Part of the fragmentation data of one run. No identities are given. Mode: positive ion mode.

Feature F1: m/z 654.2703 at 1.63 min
[
(537.223,178)
(548.601,25)
(619.246,13)
(632.968,30)
(649.959,15)
(650.431,39)
(652.516,54)
(654.267,999)
]

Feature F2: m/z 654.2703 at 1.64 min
[
(101.920,42)
(147.118,42)
(234.034,165)
(234.076,20)
(242.054,23)
(322.122,85)
(381.073,26)
(499.237,75)
(518.460,29)
(654.270,999)
]

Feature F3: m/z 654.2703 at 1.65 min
[
(139.044,65)
(165.097,357)
(181.020,379)
(186.152,55)
(227.070,46)
(256.057,166)
(293.064,110)
(294.072,999)
(294.124,64)
(335.167,349)
(372.764,46)
(399.467,110)
(512.476,178)
(537.593,128)
(604.502,91)
(654.263,779)
]

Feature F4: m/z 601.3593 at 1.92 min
[
(158.119,77)
(183.113,66)
(201.125,160)
(201.200,6)
(284.337,10)
(301.136,20)
(319.654,9)
(320.692,9)
(383.227,51)
(385.262,14)
(401.241,234)
(401.654,9)
(402.261,17)
(402.428,6)
(412.257,9)
(484.246,17)
(501.891,13)
(584.328,28)
(597.781,11)
(597.809,11)
(597.857,20)
(597.932,15)
(598.511,49)
(598.665,6)
(598.767,9)
(598.987,16)
(599.027,13)
(601.360,999)
]

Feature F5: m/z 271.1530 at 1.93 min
[
(163.060,113)
(163.987,48)
(165.088,999)
(166.088,245)
(241.135,63)
]

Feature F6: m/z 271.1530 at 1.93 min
[
(111.066,999)
(111.111,49)
(124.039,105)
(165.092,113)
]

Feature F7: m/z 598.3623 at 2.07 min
[
(113.062,250)
(113.108,38)
(116.068,999)
(116.118,48)
(158.119,859)
(433.069,37)
(501.183,48)
(576.332,43)
]

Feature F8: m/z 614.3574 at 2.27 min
[
(113.060,355)
(113.119,7)
(115.871,6)
(143.090,34)
(143.111,12)
(157.100,41)
(158.122,16)
(174.113,125)
(174.155,8)
(175.111,15)
(217.120,28)
(217.147,7)
(219.094,26)
(234.129,5)
(243.140,63)
(274.294,17)
(305.073,5)
(321.174,67)
(330.242,6)
(333.189,45)
(333.316,7)
(377.231,11)
(405.242,10)
(610.721,7)
(614.355,999)
]

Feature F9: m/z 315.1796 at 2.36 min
[
(161.911,19)
(163.074,999)
(163.142,32)
(177.089,348)
(177.125,40)
(177.144,19)
(203.101,54)
(206.151,29)
(207.095,198)
(209.116,157)
(239.062,330)
(239.127,695)
(239.295,16)
(240.124,227)
(240.172,26)
(283.154,47)
(286.317,16)
(299.803,19)
(303.344,13)
(305.888,24)
(310.887,16)
(315.181,269)
]

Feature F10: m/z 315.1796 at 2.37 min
[
(163.037,47)
(163.074,999)
(163.148,26)
(164.072,102)
(177.090,147)
(177.126,17)
(210.854,16)
(281.323,10)
(285.168,120)
(285.217,10)
(285.317,13)
]

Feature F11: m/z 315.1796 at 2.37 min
[
(163.047,202)
(163.073,999)
(163.122,46)
(164.079,45)
(165.085,172)
(177.099,141)
]

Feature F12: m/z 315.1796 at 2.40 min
[
(163.073,999)
(163.106,92)
(176.020,41)
(177.088,555)
(177.131,26)
(177.195,82)
(207.094,675)
(207.137,100)
(207.176,37)
(208.101,36)
(209.200,142)
(239.129,301)
(239.183,25)
(283.750,97)
]

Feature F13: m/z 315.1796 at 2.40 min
[
(163.075,999)
(163.122,52)
(163.140,85)
(163.166,17)
(177.073,132)
(177.090,460)
(177.139,18)
(193.245,17)
(209.113,159)
]

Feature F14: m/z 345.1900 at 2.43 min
[
(163.054,116)
(163.076,340)
(163.112,16)
(164.070,101)
(177.091,922)
(177.145,40)
(177.157,16)
(193.086,158)
(207.100,999)
(207.181,29)
(208.098,96)
(253.119,29)
(253.141,18)
(269.133,72)
(270.134,114)
(270.217,16)
(285.217,18)
(315.185,141)
]

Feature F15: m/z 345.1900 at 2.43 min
[
(163.071,745)
(163.140,30)
(163.172,44)
(170.151,15)
(176.115,23)
(176.228,35)
(177.087,999)
(177.143,30)
(177.228,30)
(177.807,46)
(178.087,159)
(206.011,13)
(207.102,137)
(207.186,35)
(209.113,71)
]

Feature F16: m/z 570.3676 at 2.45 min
[
(113.056,37)
(116.072,134)
(158.118,999)
(158.174,28)
(158.846,20)
(159.121,47)
(165.092,10)
(567.724,15)
(570.368,201)
]

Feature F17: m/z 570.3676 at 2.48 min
[
(113.059,349)
(113.087,25)
(113.101,23)
(114.091,123)
(116.072,721)
(116.102,50)
(116.116,31)
(122.072,69)
(128.108,73)
(140.106,152)
(140.142,11)
(158.120,999)
(158.183,23)
(158.205,16)
(159.122,26)
]

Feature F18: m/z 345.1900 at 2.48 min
[
(163.073,218)
(163.086,83)
(176.154,71)
(177.089,316)
(178.094,96)
(179.103,135)
(207.100,803)
(207.131,77)
(207.156,39)
(208.106,85)
(239.125,999)
(239.807,51)
(240.131,218)
(269.148,77)
(270.154,33)
(310.114,364)
]

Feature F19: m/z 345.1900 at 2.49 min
[
(123.067,790)
(144.860,35)
(147.116,99)
(163.076,641)
(165.090,448)
(165.132,70)
(176.229,42)
(176.829,76)
(177.091,999)
(177.895,41)
(181.060,62)
(205.916,41)
(207.101,145)
(207.132,41)
(271.104,55)
(271.122,41)
(301.178,426)
(301.198,167)
]

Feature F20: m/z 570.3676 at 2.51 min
[
(113.058,360)
(116.072,807)
(116.105,599)
(140.101,333)
(140.146,26)
(140.171,45)
(158.084,167)
(158.119,999)
]

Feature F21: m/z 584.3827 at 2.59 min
[
(116.107,55)
(116.140,8)
(158.118,401)
(158.174,16)
(158.187,5)
(159.120,28)
(159.134,13)
(176.122,26)
(375.218,17)
(375.248,6)
(389.742,19)
(499.564,6)
(565.929,6)
(575.797,8)
(581.938,27)
(582.669,10)
(584.383,999)
]

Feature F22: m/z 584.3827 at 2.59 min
[
(116.072,222)
(116.108,137)
(116.126,57)
(116.144,28)
(158.082,32)
(158.119,999)
(158.179,42)
(159.120,40)
(262.116,39)
(262.127,39)
(321.169,58)
(580.910,24)
(584.376,337)
]

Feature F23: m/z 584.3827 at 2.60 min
[
(113.060,206)
(116.105,134)
(128.119,13)
(158.064,32)
(158.119,999)
(158.158,46)
(158.182,20)
(159.889,21)
(224.821,11)
(269.914,20)
]

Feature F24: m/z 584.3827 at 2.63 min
[
(113.057,63)
(113.080,15)
(113.100,5)
(116.109,43)
(144.101,69)
(144.143,9)
(158.118,251)
(158.826,7)
(159.122,18)
(422.255,20)
(579.963,6)
(580.912,40)
(581.145,7)
(584.381,999)
]

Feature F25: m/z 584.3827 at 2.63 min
[
(113.060,75)
(144.100,153)
(157.898,14)
(158.117,999)
(158.183,37)
(158.204,28)
(159.119,14)
(409.253,60)
(584.385,213)
]

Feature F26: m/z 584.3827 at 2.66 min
[
(101.071,28)
(114.085,400)
(128.100,69)
(128.115,46)
(158.071,67)
(158.115,999)
(158.169,80)
(160.079,260)
(540.550,40)
]

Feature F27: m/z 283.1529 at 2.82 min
[
(123.067,178)
(123.097,17)
(177.089,999)
(177.132,44)
(177.181,22)
(178.094,27)
(178.224,15)
(192.111,117)
(199.019,17)
(209.111,92)
(209.149,15)
]

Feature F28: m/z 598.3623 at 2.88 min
[
(113.061,51)
(152.081,91)
(152.104,12)
(179.072,90)
(179.089,42)
(201.091,66)
(217.114,68)
(229.895,14)
(231.137,245)
(450.921,24)
(544.067,8)
(566.295,29)
(596.852,24)
(598.361,999)
]

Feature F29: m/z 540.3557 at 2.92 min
[
(137.133,62)
(144.101,999)
(144.157,48)
(373.404,29)
(540.356,787)
]

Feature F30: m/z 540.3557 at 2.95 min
[
(100.076,159)
(102.056,999)
(102.113,57)
(144.101,931)
(335.371,59)
(505.154,59)
]

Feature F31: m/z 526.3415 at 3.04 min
[
(115.026,36)
(116.065,124)
(146.080,999)
(146.119,30)
(147.085,150)
(157.806,24)
(158.120,60)
(181.125,47)
(190.165,189)
(190.203,39)
(191.069,27)
(299.244,128)
(319.741,39)
(396.323,27)
(475.753,27)
]

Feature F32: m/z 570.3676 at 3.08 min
[
(109.100,32)
(113.062,122)
(113.097,23)
(127.037,21)
(137.093,54)
(139.073,16)
(149.093,20)
(151.108,35)
(159.120,27)
(161.130,113)
(169.084,52)
(174.115,111)
(181.106,73)
(182.124,28)
(191.143,17)
(192.126,40)
(192.148,22)
(221.159,28)
(235.132,51)
(244.178,30)
(263.199,20)
(291.153,42)
(293.173,47)
(303.195,22)
(343.224,28)
(379.251,39)
(567.080,30)
(570.365,999)
]

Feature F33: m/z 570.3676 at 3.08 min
[
(109.061,647)
(109.099,937)
(111.081,611)
(113.057,273)
(127.075,206)
(139.111,456)
(151.109,999)
(159.121,619)
(163.109,654)
(179.105,277)
(191.141,375)
(199.150,165)
(203.140,139)
(207.135,188)
(216.141,332)
(222.157,199)
(225.166,486)
(233.157,347)
(245.156,632)
(261.148,155)
(263.222,207)
(264.183,918)
(274.149,206)
(275.159,517)
(279.214,192)
(294.180,188)
(361.232,527)
(361.258,138)
]

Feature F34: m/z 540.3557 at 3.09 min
[
(146.010,13)
(146.083,999)
(146.136,54)
(146.170,12)
(146.878,31)
(147.081,120)
(147.106,12)
(201.113,72)
(201.145,12)
(212.139,38)
(243.209,78)
(329.666,15)
(360.227,16)
(360.267,19)
(376.079,20)
(376.116,14)
(377.276,228)
(402.449,10)
(526.549,13)
(538.845,14)
(540.353,246)
]

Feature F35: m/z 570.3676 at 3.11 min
[
(113.060,34)
(133.103,31)
(139.103,42)
(165.133,30)
(171.121,27)
(171.138,11)
(174.114,38)
(181.129,53)
(205.153,17)
(247.176,12)
(261.153,19)
(265.184,36)
(266.182,43)
(266.211,11)
(273.112,19)
(273.150,162)
(273.205,18)
(275.152,17)
(291.233,74)
(303.690,11)
(317.245,11)
(362.238,28)
(382.836,13)
(566.649,12)
(566.719,16)
(567.901,26)
(568.344,24)
(570.369,999)
]

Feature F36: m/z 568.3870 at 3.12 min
[
(116.105,47)
(137.130,24)
(158.117,999)
(158.169,31)
(158.187,24)
(159.122,228)
(159.168,13)
(565.810,14)
(568.385,227)
]

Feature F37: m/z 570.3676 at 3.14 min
[
(113.062,100)
(121.102,159)
(151.112,23)
(153.093,76)
(157.086,45)
(209.121,106)
(247.166,54)
(247.183,54)
(247.203,27)
(249.128,79)
(291.344,8)
(361.227,88)
(567.818,62)
(570.367,999)
]

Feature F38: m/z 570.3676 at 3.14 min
[
(105.067,322)
(113.061,999)
(133.099,417)
(133.111,209)
(137.097,139)
(139.114,344)
(148.141,157)
(151.111,705)
(151.176,48)
(157.099,242)
(159.115,194)
(163.077,99)
(169.082,289)
(171.107,410)
(174.109,306)
(176.147,884)
(181.130,61)
(185.142,171)
(189.133,303)
(200.117,206)
(207.139,283)
(209.109,305)
(247.171,274)
(247.196,99)
(279.196,108)
(302.218,97)
(379.113,48)
]

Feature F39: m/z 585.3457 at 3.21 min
[
(101.025,112)
(109.065,49)
(120.914,15)
(121.100,56)
(134.107,83)
(137.057,51)
(137.131,50)
(139.040,35)
(151.077,21)
(155.067,36)
(163.144,30)
(165.053,49)
(165.074,19)
(171.113,36)
(193.085,37)
(201.095,60)
(219.105,19)
(220.109,40)
(233.114,18)
(234.124,25)
(235.135,224)
(235.174,50)
(236.128,28)
(236.145,24)
(246.121,21)
(293.177,999)
(293.249,39)
(294.180,90)
]

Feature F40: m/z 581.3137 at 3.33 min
[
(101.026,121)
(123.119,453)
(123.140,130)
(134.109,483)
(134.152,57)
(153.052,243)
(153.077,41)
(161.106,242)
(171.118,57)
(234.124,259)
(291.158,999)
(291.284,40)
(291.350,105)
(293.966,45)
(406.887,73)
(519.681,113)
]

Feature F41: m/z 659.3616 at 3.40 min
[
(185.062,37)
(207.101,178)
(239.118,319)
(253.141,162)
(265.235,44)
(269.137,154)
(283.123,411)
(283.149,999)
(283.183,105)
(285.288,37)
(315.177,159)
(339.904,61)
(345.191,124)
(359.205,80)
(403.066,31)
(431.514,173)
(431.741,48)
(551.290,37)
(568.904,37)
(597.295,200)
(597.327,194)
(627.328,97)
(628.286,38)
(628.324,145)
]

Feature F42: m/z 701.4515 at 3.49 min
[
(116.104,146)
(116.128,31)
(158.119,999)
(158.169,52)
(196.197,20)
(214.874,24)
(287.196,160)
(318.839,24)
(472.904,30)
(473.577,24)
(495.257,19)
(538.578,22)
(579.008,16)
(647.434,185)
(647.541,22)
(648.221,33)
]

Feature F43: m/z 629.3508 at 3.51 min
[
(109.078,16)
(177.087,573)
(199.864,19)
(207.100,524)
(207.165,15)
(208.099,32)
(281.983,39)
(282.737,17)
(283.152,999)
(283.229,25)
(283.996,22)
(284.154,23)
(293.903,11)
(313.364,16)
(315.175,369)
(315.251,11)
(316.182,119)
(316.217,11)
(389.062,29)
(585.078,13)
]

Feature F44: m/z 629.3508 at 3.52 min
[
(176.870,24)
(177.050,30)
(177.090,999)
(177.138,35)
(177.817,20)
(207.099,386)
(207.136,30)
(207.161,11)
(207.234,23)
(207.953,20)
(208.099,102)
(208.147,31)
(208.260,15)
(253.138,91)
(253.168,15)
(283.153,91)
]

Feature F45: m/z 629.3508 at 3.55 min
[
(254.149,17)
(283.156,479)
(283.224,16)
(284.167,19)
(315.009,20)
(315.177,999)
(315.382,26)
(315.709,13)
(315.845,13)
]

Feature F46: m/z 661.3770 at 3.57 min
[
(177.086,247)
(207.036,50)
(207.101,415)
(283.152,999)
(283.205,38)
(283.240,52)
(283.730,34)
(304.763,44)
(315.175,45)
(315.210,16)
(316.266,41)
(364.281,36)
]

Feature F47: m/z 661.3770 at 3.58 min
[
(177.090,999)
(207.101,463)
(208.099,498)
(208.139,65)
(253.144,795)
(253.180,180)
(269.143,58)
(283.148,172)
(448.513,93)
]

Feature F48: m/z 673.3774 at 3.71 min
[
(177.087,379)
(177.141,11)
(207.099,999)
(207.176,16)
(207.226,12)
(208.102,110)
(208.120,38)
(281.737,16)
(283.153,259)
(283.229,22)
]

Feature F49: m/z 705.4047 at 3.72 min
[
(207.096,128)
(283.152,999)
(283.201,46)
(283.287,28)
(283.785,36)
(284.160,426)
(330.205,54)
(357.663,27)
(359.202,266)
(673.367,170)
(673.427,44)
(674.462,28)
]

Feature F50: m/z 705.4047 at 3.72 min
[
(177.084,260)
(177.120,26)
(177.153,33)
(177.802,23)
(178.085,138)
(179.085,18)
(207.062,182)
(207.099,999)
(207.131,83)
(207.156,29)
(207.783,19)
(208.088,179)
(253.136,75)
(283.152,270)
(283.318,66)
(285.169,60)
(329.888,56)
]

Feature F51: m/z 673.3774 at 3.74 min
[
(207.099,104)
(281.889,30)
(283.151,207)
(359.171,79)
(359.211,289)
(359.409,27)
(359.811,20)
(495.552,16)
(669.002,17)
(669.262,112)
(670.676,16)
(673.376,999)
]

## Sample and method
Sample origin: Salinispora mooreana
Instrument: 6520 Quadrupole Time-of-Flight LC/MS
Medium: A1 medium
Extract: ethyl acetate
Setting: isolation site: Red sea
Time: day 12
Strain: CNY_646
Title: Salinispora chemotyping project
Keywords: salinispora
